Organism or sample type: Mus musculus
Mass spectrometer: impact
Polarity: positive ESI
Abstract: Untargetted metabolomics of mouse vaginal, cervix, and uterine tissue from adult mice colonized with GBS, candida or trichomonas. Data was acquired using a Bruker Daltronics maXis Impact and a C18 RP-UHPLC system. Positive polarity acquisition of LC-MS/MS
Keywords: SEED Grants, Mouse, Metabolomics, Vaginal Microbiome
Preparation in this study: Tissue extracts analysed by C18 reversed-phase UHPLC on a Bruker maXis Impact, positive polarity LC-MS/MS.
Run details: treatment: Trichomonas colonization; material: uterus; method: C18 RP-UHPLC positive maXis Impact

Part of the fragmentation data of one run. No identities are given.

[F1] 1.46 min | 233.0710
84.960 <67.7>
158.926 <31.9>
176.937 <49.4>
186.932 <33.5>
194.915 <47.1>
194.947 <34.5>
198.934 <82.6>
212.925 <33.9>
216.942 <100.0>
230.932 <52.6>

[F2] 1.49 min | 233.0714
84.958 <56.0>
147.033 <45.6>
176.939 <51.3>
198.930 <100.0>
203.943 <42.5>
212.919 <58.0>
216.944 <86.5>
230.933 <58.5>

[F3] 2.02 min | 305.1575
260.924 <8.0>
263.906 <9.0>
269.924 <14.2>
281.916 <6.7>
305.158 <100.0>

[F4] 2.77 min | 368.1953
148.111 <1.8>
176.107 <8.8>
193.948 <2.2>
202.952 <2.8>
247.933 <2.9>
283.142 <13.1>
310.917 <3.0>
352.872 <1.6>
366.184 <2.5>
368.195 <100.0>

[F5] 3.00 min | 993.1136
84.080 <9.3>
129.103 <100.0>
130.107 <7.8>
185.095 <5.9>
187.072 <6.9>
213.089 <6.0>
216.140 <5.9>
217.085 <7.1>
226.122 <20.4>
240.135 <6.8>
244.127 <29.7>
258.111 <8.4>
258.145 <6.2>
344.133 <8.2>
355.160 <6.8>
373.173 <7.7>
491.214 <5.5>
748.342 <5.6>
831.424 <6.3>
937.472 <5.6>
990.491 <6.2>
993.107 <14.5>

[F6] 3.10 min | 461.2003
110.071 <1.4>
203.109 <1.3>
387.854 <1.4>
428.854 <1.3>
459.186 <26.1>
461.200 <100.0>

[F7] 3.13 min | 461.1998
120.081 <2.3>
129.106 <2.3>
139.114 <4.0>
162.021 <2.1>
177.033 <2.7>
179.043 <2.0>
370.867 <1.9>
410.860 <2.2>
459.184 <40.0>
461.200 <100.0>

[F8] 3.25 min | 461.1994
120.081 <14.9>
139.114 <5.2>
162.021 <8.6>
246.135 <23.1>
247.136 <4.8>
284.125 <4.8>
368.883 <4.5>
446.861 <4.8>
459.183 <4.1>
461.201 <100.0>

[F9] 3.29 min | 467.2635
86.097 <1.8>
136.073 <2.2>
190.128 <3.5>
202.107 <2.3>
329.887 <2.5>
350.878 <2.3>
368.872 <1.9>
370.884 <3.0>
382.212 <44.4>
383.215 <12.3>
394.842 <1.9>
429.859 <1.8>
446.862 <2.3>
465.237 <2.4>
467.264 <100.0>

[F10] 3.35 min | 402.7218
102.094 <6.3>
123.120 <5.6>
202.109 <18.4>
216.124 <5.2>
245.148 <5.7>
257.126 <6.3>
265.145 <5.8>
317.675 <10.5>
329.889 <6.0>
360.193 <14.6>
360.698 <8.6>
368.882 <6.1>
402.723 <100.0>

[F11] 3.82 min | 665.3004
120.081 <0.9>
181.106 <0.9>
310.692 <0.9>
311.076 <1.2>
333.063 <2.6>
355.046 <10.0>
356.049 <3.1>
385.047 <1.2>
645.115 <0.9>
663.284 <29.2>
665.300 <100.0>

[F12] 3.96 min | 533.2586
129.102 <2.6>
141.059 <2.2>
155.071 <3.3>
531.246 <4.1>
533.258 <100.0>

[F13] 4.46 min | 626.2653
478.991 <4.1>
541.008 <10.5>
559.018 <3.0>
622.025 <6.8>
623.031 <100.0>
624.035 <26.9>

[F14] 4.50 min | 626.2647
541.010 <10.4>
622.027 <6.4>
623.033 <100.0>
624.034 <25.8>

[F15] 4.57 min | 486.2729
121.052 <2.7>
135.066 <5.1>
155.076 <1.8>
203.046 <4.6>
232.117 <1.9>
245.127 <2.6>
273.160 <1.7>
350.885 <2.2>
368.893 <2.2>
386.903 <1.6>
428.853 <7.1>
429.857 <2.1>
446.862 <4.5>
447.853 <1.9>
484.256 <18.2>
486.274 <100.0>

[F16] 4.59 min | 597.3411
104.106 <3.4>
155.069 <1.8>
184.072 <5.5>
232.125 <2.2>
595.326 <17.5>
597.341 <100.0>

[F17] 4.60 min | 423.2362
177.090 <14.5>
202.113 <7.5>
207.103 <7.3>
331.220 <5.5>
349.150 <5.3>
421.225 <13.3>
423.237 <100.0>

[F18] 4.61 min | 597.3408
104.108 <3.0>
155.070 <4.8>
184.075 <15.9>
369.191 <3.6>
387.204 <7.5>
550.370 <2.9>
595.331 <18.8>
597.341 <100.0>

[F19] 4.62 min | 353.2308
117.069 <4.5>
129.070 <6.9>
142.076 <3.9>
147.079 <4.0>
183.119 <8.5>
229.075 <6.3>
247.085 <7.7>
259.122 <4.4>
269.111 <5.0>
287.116 <9.7>
294.250 <4.0>
295.247 <4.3>
351.197 <12.3>
353.232 <100.0>

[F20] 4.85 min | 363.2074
278.149 <6.8>
320.892 <9.6>
321.175 <7.7>
338.908 <11.4>
339.916 <5.5>
356.921 <6.3>
363.206 <100.0>

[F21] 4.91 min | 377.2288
85.066 <4.7>
117.071 <5.6>
129.069 <7.8>
145.104 <4.7>
299.907 <7.4>
308.909 <6.9>
358.215 <5.2>
375.206 <94.8>
377.225 <100.0>

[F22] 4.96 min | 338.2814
116.068 <3.6>
119.088 <3.3>
131.084 <3.8>
132.089 <4.9>
142.087 <3.5>
145.106 <4.1>
147.083 <4.0>
166.133 <9.4>
184.073 <3.2>
226.155 <67.2>
227.158 <6.8>
294.920 <5.5>
308.906 <6.8>
312.918 <4.8>
329.126 <3.2>
331.217 <6.7>
338.280 <100.0>

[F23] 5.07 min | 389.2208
145.100 <3.7>
200.104 <4.2>
302.157 <3.7>
310.923 <4.0>
357.167 <4.9>
370.888 <4.7>
375.186 <3.9>
387.205 <24.2>
389.222 <100.0>

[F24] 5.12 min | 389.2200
146.056 <3.5>
302.153 <4.5>
355.267 <4.5>
368.884 <4.0>
387.208 <14.7>
389.218 <100.0>

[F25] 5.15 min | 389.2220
105.072 <4.7>
181.101 <6.8>
184.075 <5.5>
302.156 <5.3>
350.879 <4.7>
368.878 <6.2>
370.888 <7.3>
387.201 <13.7>
389.220 <100.0>

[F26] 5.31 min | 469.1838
133.065 <11.3>
184.071 <3.9>
213.043 <3.3>
225.044 <3.5>
243.050 <3.8>
370.879 <3.2>
469.185 <100.0>

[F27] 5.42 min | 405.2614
133.065 <5.9>
243.053 <3.7>
387.231 <4.9>
403.238 <19.1>
405.262 <100.0>

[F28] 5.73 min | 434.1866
107.085 <19.6>
119.086 <100.0>
120.090 <8.4>
129.055 <7.7>
133.065 <35.2>
134.068 <3.9>
135.081 <51.0>
136.085 <4.5>
143.003 <4.7>
153.032 <9.8>
161.011 <4.3>
161.098 <4.4>
162.037 <3.8>
166.040 <11.8>
169.054 <6.3>
175.045 <12.8>
185.013 <4.6>
203.023 <9.9>
221.034 <3.7>
233.078 <11.7>
300.117 <4.8>
303.122 <16.8>

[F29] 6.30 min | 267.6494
86.099 <17.0>
87.099 <9.5>
104.107 <52.9>
112.991 <9.4>
125.000 <70.8>
135.927 <9.6>
136.932 <75.3>
154.943 <60.0>
162.950 <18.8>
172.953 <100.0>
176.060 <13.7>
180.958 <33.9>
181.026 <12.4>
184.074 <90.6>
185.081 <9.7>
190.964 <38.1>
198.970 <41.8>
216.981 <35.4>
217.989 <11.9>
228.978 <11.3>
240.103 <22.5>
246.990 <12.6>

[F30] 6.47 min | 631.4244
317.180 <14.3>
335.191 <93.0>
336.194 <18.8>
353.201 <100.0>
354.204 <19.9>
355.205 <3.3>
371.212 <5.0>
595.407 <3.4>

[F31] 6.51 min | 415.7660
104.109 <44.4>
112.992 <15.1>
131.003 <11.0>
149.012 <12.1>
158.040 <18.3>
167.046 <23.1>
180.956 <11.3>
184.075 <100.0>
198.968 <17.5>
210.967 <14.1>
216.979 <20.2>
228.980 <22.4>
240.102 <16.1>
268.151 <20.8>
277.155 <15.0>
296.058 <11.4>
317.180 <11.3>
331.216 <26.6>
335.190 <57.0>
336.194 <12.2>
353.200 <33.7>
413.231 <28.6>

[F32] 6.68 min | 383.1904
91.057 <5.5>
97.967 <6.4>
115.978 <6.9>
133.067 <7.2>
183.071 <5.7>
184.076 <7.5>
209.051 <11.1>
227.059 <17.5>
228.066 <5.5>
229.075 <6.0>
267.095 <6.0>
273.079 <8.6>
291.095 <7.0>
337.205 <10.4>
343.211 <10.5>
344.215 <5.7>
361.222 <18.1>
362.223 <8.6>
365.181 <100.0>
366.180 <16.7>
367.190 <11.8>
383.189 <58.0>

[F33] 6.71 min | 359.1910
97.967 <5.7>
110.975 <3.2>
123.012 <3.1>
128.987 <6.5>
133.989 <2.9>
148.004 <3.8>
165.007 <3.6>
183.035 <5.3>
185.045 <2.9>
201.045 <6.9>
203.061 <2.8>
214.051 <3.7>
236.075 <3.9>
241.074 <2.8>
242.085 <2.9>
247.065 <7.2>
254.084 <10.0>
265.075 <8.2>
341.179 <85.6>
342.184 <16.2>
357.176 <3.0>
359.190 <100.0>

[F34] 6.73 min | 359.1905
123.012 <5.4>
128.986 <4.6>
129.994 <4.4>
133.989 <3.5>
154.942 <3.7>
165.009 <4.3>
183.032 <4.7>
184.045 <3.4>
184.076 <4.1>
201.046 <6.9>
223.068 <4.8>
228.067 <4.1>
236.074 <4.2>
247.067 <6.5>
254.080 <6.3>
262.918 <3.3>
265.075 <9.7>
267.092 <4.7>
341.179 <83.3>
342.183 <18.6>
343.191 <5.9>
359.189 <100.0>

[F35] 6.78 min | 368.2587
86.097 <5.0>
91.057 <4.3>
119.088 <5.8>
122.098 <3.2>
131.087 <4.3>
133.101 <4.2>
169.100 <4.1>
174.130 <5.2>
175.137 <4.4>
184.073 <3.4>
211.063 <4.2>
269.247 <3.7>
366.210 <3.4>
368.260 <100.0>

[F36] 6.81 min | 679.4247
184.074 <24.4>
341.181 <38.0>
342.182 <6.9>
359.190 <100.0>
360.195 <21.4>
361.204 <4.0>
377.201 <49.9>
378.204 <14.2>

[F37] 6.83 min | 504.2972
102.092 <9.4>
283.265 <100.0>
284.268 <20.9>
380.313 <5.4>
504.297 <23.3>

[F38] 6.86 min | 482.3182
283.265 <100.0>
284.268 <20.2>
341.306 <13.6>
342.309 <3.4>
482.315 <3.8>

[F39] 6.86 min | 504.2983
102.091 <10.7>
184.075 <3.8>
283.265 <100.0>
284.268 <22.6>
341.306 <4.7>
380.314 <6.3>
504.296 <21.1>

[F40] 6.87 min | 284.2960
83.084 <5.5>
95.085 <10.1>
118.922 <5.8>
136.931 <27.1>
154.942 <39.2>
158.934 <5.6>
172.953 <36.4>
180.082 <19.4>
184.076 <15.1>
190.963 <34.5>
192.960 <5.8>
198.969 <7.6>
210.973 <8.4>
228.983 <11.7>
246.988 <7.2>
266.283 <27.2>
269.922 <6.4>
272.148 <5.8>
284.297 <100.0>

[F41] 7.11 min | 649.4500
184.074 <52.0>
185.075 <2.3>
649.451 <100.0>

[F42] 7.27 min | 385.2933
157.021 <3.5>
163.017 <9.3>
184.075 <4.0>
273.104 <3.9>
283.265 <30.9>
284.271 <8.7>
297.282 <3.8>
324.330 <13.7>
369.207 <4.1>
385.293 <100.0>

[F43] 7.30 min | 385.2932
283.265 <34.6>
284.268 <9.7>
297.283 <6.7>
324.330 <5.6>
355.214 <4.4>
385.295 <100.0>

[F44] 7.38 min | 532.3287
102.092 <10.9>
184.074 <3.7>
311.296 <100.0>
312.299 <22.8>
408.346 <8.6>
532.330 <35.6>

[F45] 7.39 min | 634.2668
142.940 <5.3>
184.074 <16.5>
204.030 <11.7>
311.296 <100.0>
312.299 <20.3>
368.352 <13.6>
369.354 <5.1>
510.283 <32.9>
511.288 <9.4>
634.270 <44.9>

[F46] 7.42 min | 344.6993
86.096 <9.7>
98.985 <3.9>
124.998 <12.5>
163.017 <15.4>
181.026 <5.8>
184.075 <14.3>
190.963 <3.3>
198.972 <3.3>
199.063 <7.6>
203.056 <4.0>
211.065 <9.8>
217.076 <7.7>
219.091 <3.7>
229.076 <52.5>
230.079 <4.4>
235.084 <3.4>
247.085 <100.0>
248.085 <6.5>
283.263 <6.9>
313.200 <3.2>
331.218 <8.7>

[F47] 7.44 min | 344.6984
86.097 <8.5>
104.109 <5.3>
125.001 <17.5>
154.940 <6.5>
163.017 <20.9>
184.074 <20.1>
199.065 <6.8>
211.065 <10.2>
217.077 <22.0>
219.094 <5.5>
229.076 <42.0>
247.086 <100.0>
248.089 <7.5>
257.067 <5.7>
284.267 <7.8>
331.217 <6.5>
332.221 <7.0>

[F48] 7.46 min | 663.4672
125.000 <0.5>
184.074 <14.3>
185.078 <0.9>
204.031 <0.9>
311.296 <1.8>
368.356 <0.7>
663.466 <100.0>

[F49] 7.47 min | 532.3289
102.092 <10.8>
311.296 <100.0>
312.299 <22.4>
408.347 <6.7>
532.329 <32.7>

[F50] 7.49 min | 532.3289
102.092 <11.2>
311.296 <100.0>
312.299 <22.9>
408.347 <7.0>
532.330 <29.3>

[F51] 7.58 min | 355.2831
95.087 <5.8>
125.000 <5.3>
184.075 <16.1>
217.077 <7.6>
229.078 <7.6>
247.088 <8.1>
303.184 <6.8>
317.180 <9.8>
335.190 <11.0>
355.283 <100.0>

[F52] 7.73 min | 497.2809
86.098 <4.9>
124.999 <3.9>
184.074 <19.2>
385.161 <4.6>
441.214 <20.2>
442.219 <7.3>
497.281 <100.0>

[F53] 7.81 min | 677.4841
184.074 <100.0>
185.078 <5.0>
677.482 <75.6>

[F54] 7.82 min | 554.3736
104.108 <8.0>
184.073 <30.4>
185.077 <3.1>
264.267 <2.6>
411.352 <4.1>
417.321 <3.5>
417.818 <2.5>
425.312 <5.7>
425.805 <2.8>
426.326 <8.3>
426.820 <3.9>
478.339 <2.6>
551.366 <2.8>
552.408 <7.9>
554.373 <100.0>

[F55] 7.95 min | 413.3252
311.295 <100.0>
312.299 <24.2>
413.325 <67.1>

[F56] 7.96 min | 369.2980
311.257 <4.8>
311.296 <56.6>
312.298 <9.1>
369.299 <100.0>

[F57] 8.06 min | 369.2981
311.296 <100.0>
312.301 <16.3>
339.207 <4.8>
369.299 <68.3>

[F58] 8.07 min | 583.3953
184.074 <2.5>
337.206 <2.9>
383.215 <1.8>
441.781 <1.9>
442.750 <1.9>
478.327 <8.5>
479.340 <1.7>
504.344 <3.7>
519.258 <3.8>
537.128 <2.0>
580.390 <1.8>
583.394 <100.0>

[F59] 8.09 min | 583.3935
81.070 <1.7>
86.097 <2.7>
184.072 <3.8>
337.208 <1.7>
478.331 <5.7>
479.333 <3.8>
504.349 <2.6>
519.264 <3.0>
558.023 <1.9>
580.394 <1.9>
583.393 <100.0>

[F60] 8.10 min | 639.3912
184.076 <7.0>
495.402 <3.0>
637.378 <18.1>
639.392 <100.0>

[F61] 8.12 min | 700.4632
184.074 <75.1>
207.999 <4.8>
425.313 <5.2>
517.328 <5.3>
517.385 <29.3>
518.390 <7.9>
641.386 <17.7>
642.383 <5.4>
697.425 <4.8>
700.465 <100.0>

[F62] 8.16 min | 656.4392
184.075 <28.6>
186.122 <4.8>
653.413 <17.3>
654.407 <8.6>
656.444 <100.0>

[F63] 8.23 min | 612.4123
184.071 <4.8>
612.414 <100.0>
